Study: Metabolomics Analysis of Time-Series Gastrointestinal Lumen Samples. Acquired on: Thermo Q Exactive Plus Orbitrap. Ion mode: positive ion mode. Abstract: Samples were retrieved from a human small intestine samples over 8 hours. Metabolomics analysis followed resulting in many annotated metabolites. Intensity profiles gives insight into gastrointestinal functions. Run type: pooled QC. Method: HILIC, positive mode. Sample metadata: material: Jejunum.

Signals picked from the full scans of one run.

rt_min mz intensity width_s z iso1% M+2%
10.22 214.0327 7.2e5 12 1 12 -
10.22 214.1093 3.8e5 14 - - -
10.23 88.0759 2.8e6 2 - - -
10.23 75.1000 1.3e6 7 - - -
10.24 214.0361 5.1e5 9 - - -
10.24 79.0214 3.8e5 27 - - -
10.24 196.1663 3.2e5 6 - - -
10.24 142.0041 2.6e5 11 - - -
10.24 95.0494 8.6e5 11 1 9 -
10.24 214.0745 5.6e5 102 - - -
10.24 214.1507 4.5e5 7 - - -
10.25 118.0866 2.3e6 3 - - -
10.25 231.1119 2.8e5 5 - - -
10.26 122.0968 7.7e5 18 - - -
10.26 100.1123 5.1e5 16 - - -
10.27 77.0387 2.1e6 10 - - -
10.27 60.0447 6.2e5 4 - - -
10.27 214.0302 5.3e5 3 - - -
10.28 116.1073 7.6e5 15 - - -
10.29 95.0494 8.2e5 4 - - -
10.30 118.0865 2.5e6 4 - - -
10.30 471.2198 8.3e5 3 1 22 -
10.30 88.1123 6.6e5 9 - - -
10.30 101.0793 5.6e5 26 - - -
10.32 60.0447 6.6e5 2 - - -
10.32 79.0214 3.7e5 60 - - -
10.35 116.1073 6.9e5 5 - - -
10.35 110.0090 6.7e5 6 - - -
10.35 214.1504 5.3e5 3 - - -
10.37 118.0866 2.6e6 14 - - -
10.37 102.1280 2.6e6 40 - - -
10.37 83.0606 5.3e5 11 - - -
10.37 214.1474 7.3e5 28 - - -
10.38 90.0917 2.6e6 2 - - -
10.38 84.9599 9.0e5 7 - - -
10.38 95.0494 8.8e5 6 - - -
10.39 77.0387 2.1e6 7 1 7 -
10.39 111.0922 1.7e6 4 - - -
10.39 60.0448 7.0e5 5 - - -
10.39 214.0299 4.7e5 4 - - -
10.39 214.0360 4.4e5 5 - - -
10.39 125.9866 8.4e5 8 - - -
10.40 118.0654 2.5e6 3 - - -
10.40 75.1000 1.3e6 9 - - -
10.40 122.0968 7.3e5 13 - - -
10.40 88.1123 6.2e5 6 - - -
10.41 90.0917 2.5e6 3 - - -
10.43 116.1073 6.9e5 8 - - -
10.44 118.0654 2.6e6 11 - - -
10.44 60.0447 7.4e5 6 - - -
10.45 77.0387 2.1e6 3 - - -
10.46 143.9972 1.3e6 3 1 4 -
10.46 214.9179 4.9e5 14 - - -
10.46 214.1445 4.9e5 4 - - -
10.46 232.9291 3.6e5 9 - - -
10.47 95.0494 8.2e5 6 - - -
10.47 255.9451 4.2e5 14 - - -
10.48 167.0133 2.4e6 19 - - -
10.48 143.9972 1.3e6 3 1 4 -
10.49 77.0387 2.2e6 4 - - -
10.49 214.0301 5.2e5 2 - - -
10.49 185.0241 3.4e5 13 - - -
10.50 135.1019 9.9e5 25 - - -
10.50 214.1011 1.3e6 20 - - -
10.50 273.9554 2.7e5 14 - - -
10.53 83.0606 4.6e5 15 - - -
10.53 61.0400 3.5e5 28 - - -
10.54 196.1663 3.2e5 4 - - -
10.55 75.0998 1.1e6 1 - - -
10.56 214.0807 1.4e6 20 - - -
10.56 142.0042 2.8e5 4 - - -
10.57 231.1120 3.3e5 4 - - -
10.60 116.1073 7.2e5 8 - - -
10.60 114.0917 6.3e5 43 - - -
10.60 214.9575 2.5e5 5 - - -
10.60 213.2283 2.5e5 3 - - -
10.61 214.1489 7.7e5 13 - - -
10.61 198.1773 2.4e5 31 - - -
10.62 77.0387 2.3e6 4 - - -
10.62 95.0494 8.4e5 8 1 10 -
10.62 118.0867 2.2e6 3 - - -
10.62 135.1019 8.6e5 6 - - -
10.63 61.0400 3.7e5 12 - - -
10.63 214.1022 1.2e6 9 - - -
10.63 214.0338 8.2e5 17 1 12 -
10.64 88.1123 6.8e5 7 - - -
10.67 116.1073 6.8e5 4 - - -
10.70 214.0305 6.6e5 16 - - -
10.71 142.0041 2.4e5 8 - - -
10.71 118.0866 2.0e6 2 - - -
10.72 135.1019 6.9e5 2 - - -
10.73 111.0920 1.6e6 9 - - -
10.73 75.1000 1.1e6 3 - - -
10.73 88.1123 6.7e5 7 - - -
10.74 95.0494 8.3e5 5 - - -
10.75 77.0386 2.4e6 3 - - -
10.75 60.0448 7.8e5 4 - - -
10.75 114.0917 5.6e5 14 - - -
10.76 118.0654 2.4e6 13 - - -
10.76 95.0494 9.1e5 2 - - -
10.77 214.1441 4.4e5 6 - - -
10.77 214.0711 4.0e5 12 - - -
10.77 214.1127 2.5e5 7 - - -
10.77 118.0866 2.4e6 5 - - -
10.77 116.1073 6.8e5 13 - - -
10.78 101.0793 5.2e5 17 - - -
10.78 100.1123 4.6e5 28 - - -
10.79 61.0400 4.2e5 6 - - -
10.80 75.1000 1.2e6 4 - - -
10.81 60.0448 7.2e5 2 - - -
10.82 102.1281 2.3e6 2 - - -
10.82 77.0387 2.2e6 7 1 8 -
10.82 214.0366 4.9e5 5 - - -
10.82 125.9866 2.6e6 6 - - -
10.84 115.1233 5.8e5 4 1 6 -
10.85 60.0448 7.3e5 6 - - -
10.86 111.0920 1.6e6 6 - - -
10.86 141.9590 1.2e6 28 - - -
10.86 83.0606 4.2e5 10 - - -
10.86 95.0494 7.8e5 3 - - -
10.86 88.1123 6.9e5 10 - - -
10.87 118.0654 2.1e6 5 - - -
10.87 122.0967 6.3e5 3 - - -
10.89 75.1000 1.1e6 4 - - -
10.90 125.9866 2.2e6 3 - - -
10.90 77.0387 2.0e6 2 - - -
10.90 111.0920 1.5e6 8 - - -
10.90 214.1439 3.8e5 3 - - -
10.92 84.9600 2.7e6 2 - - -
10.92 114.0917 5.6e5 2 - - -
10.92 60.0448 7.1e5 6 - - -
10.94 77.0386 2.3e6 2 - - -
10.94 214.1005 1.2e6 12 - - -
10.95 118.0654 2.3e6 6 - - -
10.96 125.9866 2.2e6 4 - - -
10.97 77.0386 2.2e6 2 - - -
10.97 214.1440 4.5e5 5 - - -
10.97 142.0042 2.4e5 9 - - -
10.98 116.1073 6.4e5 4 1 7 -
10.98 214.0677 2.5e5 11 - - -
10.99 122.0968 6.3e5 15 - - -
10.99 214.1473 8.1e5 48 - - -
11.01 118.0866 2.5e6 18 - - -
11.03 88.1123 6.5e5 8 - - -
11.04 111.0920 1.5e6 4 - - -
11.04 116.1073 6.7e5 4 - - -
11.04 96.0810 3.1e5 37 - - -
11.05 60.0448 7.7e5 3 - - -
11.06 125.9866 1.8e6 8 - - -
11.06 142.0041 2.5e5 8 - - -
11.06 77.0387 2.2e6 3 - - -
11.06 95.0494 9.0e5 3 - - -
11.07 118.0654 2.4e6 11 - - -
11.08 101.0793 5.2e5 6 - - -
11.09 114.0917 5.9e5 15 1 6 -
11.12 214.1022 1.4e6 38 - - -
11.12 214.1092 4.6e5 4 - - -
11.13 118.0866 2.3e6 2 - - -
11.13 88.1123 6.4e5 5 - - -
11.14 95.0494 8.9e5 7 - - -
11.15 113.1076 2.8e6 8 - - -
11.15 214.1012 1.3e6 24 - - -
11.18 75.1000 1.1e6 6 - - -
11.18 88.1123 6.9e5 7 1 5 -
11.18 100.1123 3.6e5 2 - - -
11.19 113.1076 2.7e6 7 - - -
11.20 111.0920 1.3e6 2 - - -
11.20 214.1446 5.9e5 4 - - -
11.21 118.0654 2.4e6 5 - - -
11.21 60.0447 7.3e5 2 - - -
11.21 61.0400 4.4e5 23 - - -
11.22 122.0968 6.5e5 17 - - -
11.22 105.0450 3.0e5 89 - - -
11.23 101.0793 5.4e5 14 - - -
11.24 60.0447 7.7e5 3 - - -
11.24 100.1123 3.6e5 5 - - -
11.24 113.9640 3.2e5 42 - - -
11.25 77.0386 2.2e6 2 - - -
11.25 111.0920 1.4e6 2 - - -
11.25 95.0494 9.5e5 3 - - -
11.25 61.0400 4.7e5 3 - - -
11.25 214.1508 4.9e5 6 - - -
11.27 113.1076 2.8e6 3 - - -
11.27 77.0386 2.3e6 3 - - -
11.27 214.1059 6.2e5 93 - - -
11.29 141.9590 1.4e6 29 1 3 -
11.29 61.0400 4.8e5 2 - - -
11.29 60.0447 7.2e5 3 1 6 -
11.29 88.1123 6.8e5 5 - - -
11.32 142.0041 2.5e5 6 - - -
11.34 60.0447 8.8e5 2 - - -
11.34 118.0654 2.4e6 6 - - -
11.34 95.0494 9.3e5 7 - - -
11.35 113.9640 3.3e5 6 - - -
11.35 214.0678 2.4e5 7 - - -
11.36 84.9599 1.8e6 5 - - -
11.38 88.1123 7.8e5 7 - - -
11.40 77.0387 2.2e6 2 - - -
11.40 84.9600 1.6e6 3 - - -
11.41 95.0494 9.0e5 2 - - -
